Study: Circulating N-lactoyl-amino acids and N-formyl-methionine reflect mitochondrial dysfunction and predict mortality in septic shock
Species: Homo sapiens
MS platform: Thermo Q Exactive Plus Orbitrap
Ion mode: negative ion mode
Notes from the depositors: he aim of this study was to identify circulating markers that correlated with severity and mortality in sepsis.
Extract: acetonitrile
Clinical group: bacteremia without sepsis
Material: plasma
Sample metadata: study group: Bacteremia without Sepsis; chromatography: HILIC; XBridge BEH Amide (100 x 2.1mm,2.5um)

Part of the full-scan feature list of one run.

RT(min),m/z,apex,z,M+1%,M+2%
2.57,116.929,1.3e6,-,-,-
2.57,155.002,8.9e5,-,-,-
2.59,288.620,8.6e6,2,31,-
2.62,488.125,1.7e7,1,24,3
2.62,330.092,4.2e6,1,17,4
2.62,233.039,3.3e6,1,11,5
2.62,444.135,8.8e5,1,19,4
2.64,149.028,1.9e6,1,5,5
2.64,85.005,1.2e6,-,-,-
2.64,448.307,7.6e5,1,28,5
2.66,90.019,2.4e7,-,-,-
2.66,87.009,2.2e7,1,3,1
2.78,293.055,1.1e6,1,12,31
2.88,117.056,4.7e7,1,0,1
2.88,118.059,2.6e6,1,3,-
2.88,131.071,1.0e6,-,-,-
2.91,87.009,1.2e7,-,-,-
2.95,83.025,9.8e5,-,-,-
3.10,141.017,3.5e6,-,-,-
3.18,150.887,8.9e5,-,-,-
3.18,152.884,8.7e5,-,-,-
3.20,135.031,7.0e6,1,5,-
3.20,92.928,6.5e6,-,-,-
3.20,171.008,9.8e5,1,6,42
3.22,279.039,6.4e7,1,10,32
3.22,243.062,6.2e6,1,10,1
3.22,238.049,3.7e6,1,9,31
3.22,191.020,1.5e6,1,9,-
3.22,111.020,1.1e6,1,5,-
3.22,188.035,1.1e6,1,12,-
3.24,255.135,2.0e6,1,13,-
3.24,129.019,1.2e6,1,8,-
3.24,177.023,1.1e6,1,7,5
3.24,96.970,9.6e5,-,-,-
3.24,127.026,7.3e5,-,-,-
3.26,112.052,2.9e7,1,4,-
3.26,178.051,6.2e6,1,9,-
3.26,263.064,9.9e5,1,4,31
3.26,136.892,8.4e5,-,-,-
3.28,94.925,4.6e6,-,-,-
3.28,134.895,2.5e6,-,-,-
3.28,176.039,1.0e6,-,-,-
3.30,181.051,1.8e7,1,10,1
3.30,148.028,1.2e7,1,4,34
3.30,239.093,7.2e6,1,13,-
3.34,164.058,8.3e5,1,6,-
3.36,208.935,8.1e5,-,-,-
3.38,94.925,4.3e6,-,-,-
3.40,92.928,4.7e6,-,-,-
3.40,281.055,4.1e6,1,10,31
3.52,198.954,1.1e6,-,-,-
3.54,103.040,1.7e6,-,-,-
3.56,211.002,1.2e6,1,7,33
3.63,262.621,1.7e6,2,30,-
3.63,243.135,1.3e6,1,11,-
3.63,112.986,9.2e5,-,-,-
3.65,263.628,4.2e6,2,30,-
3.65,528.264,2.7e6,1,29,3
3.65,151.026,7.9e5,-,-,-
3.67,103.040,4.7e6,-,-,-
3.67,241.120,4.3e6,1,12,1
3.69,263.104,1.2e7,1,14,1
3.71,101.024,2.6e6,-,-,-
3.71,75.009,1.2e6,1,4,25
3.73,106.059,1.7e7,1,6,1
3.73,112.986,1.6e6,1,2,-
3.73,151.026,1.5e6,1,6,-
3.73,166.018,8.0e5,-,-,-
3.75,215.073,2.0e7,1,9,1
3.75,124.991,1.4e7,1,2,5
3.75,218.092,8.7e6,1,9,-
3.75,92.928,5.4e6,-,-,-
3.75,214.077,4.5e6,-,-,-
3.75,89.025,2.8e6,-,-,-
3.75,102.028,2.0e6,1,12,-
3.75,217.096,1.9e6,-,-,-
3.75,249.044,1.1e6,-,-,-
3.75,129.036,1.1e6,-,-,-
3.75,221.111,8.4e5,-,-,-
3.77,103.040,5.7e7,1,7,1
3.77,94.925,4.8e6,-,-,-
3.77,115.040,7.8e5,-,-,-
3.79,464.302,1.9e6,1,32,5
3.79,194.046,1.4e6,1,9,-
3.81,92.928,9.5e6,-,-,-
3.83,225.025,1.9e6,-,-,-
3.83,100.023,8.2e5,-,-,-
3.85,336.073,1.2e6,1,17,-
3.85,101.061,1.0e6,-,-,-
3.85,208.935,7.8e5,-,-,-
3.87,94.925,6.5e6,-,-,-
3.87,134.895,4.8e6,-,-,-
3.87,136.892,1.5e6,-,-,-
3.87,116.929,7.5e5,-,-,-
3.90,269.067,2.5e6,1,14,-
3.90,96.922,1.2e6,-,-,-
3.90,194.906,1.1e6,-,-,-
3.90,315.042,7.7e5,1,11,-
3.90,96.970,7.6e5,-,-,-
3.92,117.056,2.6e6,1,6,-
3.92,525.271,8.3e5,1,30,-
3.94,354.120,3.0e6,1,16,-
4.02,82.954,1.5e6,-,-,-
4.02,197.808,9.0e5,-,-,-
4.02,300.040,8.0e5,1,10,-
4.02,195.811,7.2e5,-,-,-
4.04,92.034,6.7e6,-,-,-
4.04,327.652,1.2e6,2,36,-
4.04,111.020,8.9e5,-,-,-
4.06,203.083,1.8e7,1,12,1
4.06,164.072,1.4e7,-,-,-
4.06,155.010,7.8e5,-,-,-
4.08,261.041,1.1e6,1,11,33
4.08,349.017,9.8e5,-,-,-
4.10,190.052,3.7e7,1,3,1
4.10,193.062,2.4e7,-,-,-
4.10,199.038,1.6e7,1,7,32
4.10,187.042,1.4e7,1,7,3
4.10,189.056,8.9e6,-,-,-
4.10,192.066,5.8e6,1,9,-
4.10,264.089,4.7e6,1,6,-
4.10,261.079,3.7e6,1,8,3
4.10,186.046,3.5e6,1,8,26
4.10,92.064,1.5e6,-,-,-
4.10,360.077,1.4e6,-,-,-
4.10,204.048,1.2e6,-,-,-
4.10,263.092,9.9e5,-,-,-
4.10,357.067,9.1e5,1,13,-
4.10,260.082,9.0e5,-,-,-
4.10,277.015,8.2e5,-,-,-
4.10,206.067,7.5e5,-,-,-
4.12,89.025,3.2e8,1,0,2
4.12,164.072,5.0e7,1,10,-
4.12,90.028,1.1e7,-,-,-
4.12,223.082,9.6e6,1,8,2
4.12,163.061,2.0e6,1,18,10
4.12,224.022,1.5e6,-,-,-
4.12,256.103,1.3e6,-,-,-
4.12,87.009,1.2e6,-,-,-
4.12,227.032,1.1e6,-,-,-
4.12,147.045,9.6e5,1,13,-
4.12,182.066,9.1e5,-,-,-
4.12,253.093,9.1e5,-,-,-
4.12,207.058,8.0e5,-,-,-
4.14,92.035,4.9e8,1,0,1
4.14,105.047,1.8e7,1,3,-
4.14,103.006,1.3e6,-,-,-
4.14,118.031,1.0e6,-,-,-
4.14,103.036,9.2e5,-,-,-
4.14,196.082,7.3e5,-,-,-
4.16,204.068,2.2e7,1,4,4
4.16,201.058,1.6e7,1,8,7
4.16,104.044,1.5e7,1,14,3
4.16,203.071,5.2e6,1,6,16
4.16,200.061,4.1e6,1,8,33
4.16,103.044,2.7e6,-,-,-
4.16,103.075,1.3e6,-,-,-
4.16,218.064,8.3e5,-,-,-
4.16,103.045,8.2e5,-,-,-
4.18,215.073,6.9e6,1,10,9
4.18,214.077,1.9e6,1,7,36
4.18,627.375,1.0e6,1,34,11
4.18,185.043,1.0e6,-,-,-
4.24,189.041,1.4e7,1,8,1
4.24,383.192,2.9e6,1,18,-
4.24,94.925,2.5e6,-,-,-
4.24,73.030,2.3e6,1,3,-
4.24,197.808,1.7e6,-,-,-
4.24,195.811,1.3e6,-,-,-
4.24,208.935,1.2e6,-,-,-
4.24,199.805,8.2e5,-,-,-
4.26,130.087,1.6e8,1,6,-
4.26,339.166,4.4e6,1,13,2
4.26,325.096,1.8e6,1,13,-
4.28,811.824,2.5e6,1,20,33
4.28,295.140,2.1e6,1,17,-
4.28,269.055,1.9e6,1,7,31
4.30,243.062,9.7e6,1,10,1
4.30,130.051,4.9e6,1,5,-
4.30,92.928,2.2e6,-,-,-
4.30,135.068,1.4e6,-,-,-
4.30,88.041,1.3e6,-,-,-
4.34,251.114,7.2e5,1,9,75
4.36,490.177,2.2e6,1,28,3
4.38,183.016,2.4e7,1,6,1
4.38,218.103,5.7e6,1,10,1
4.38,140.010,8.7e5,-,-,-
4.38,254.080,7.6e5,1,9,30
4.40,165.005,1.1e6,1,7,-
4.40,101.061,9.3e5,-,-,-
4.42,119.035,1.8e7,1,4,1
4.42,149.045,8.2e5,1,4,-
4.44,130.087,7.8e7,1,7,-
4.46,92.035,1.1e7,-,-,-
4.46,128.072,8.4e5,1,7,-
4.48,94.925,1.0e6,-,-,-
4.50,160.062,4.7e6,1,7,1
4.50,83.025,9.9e5,-,-,-
4.52,187.038,1.2e6,1,6,32
4.52,151.061,1.1e6,1,5,-
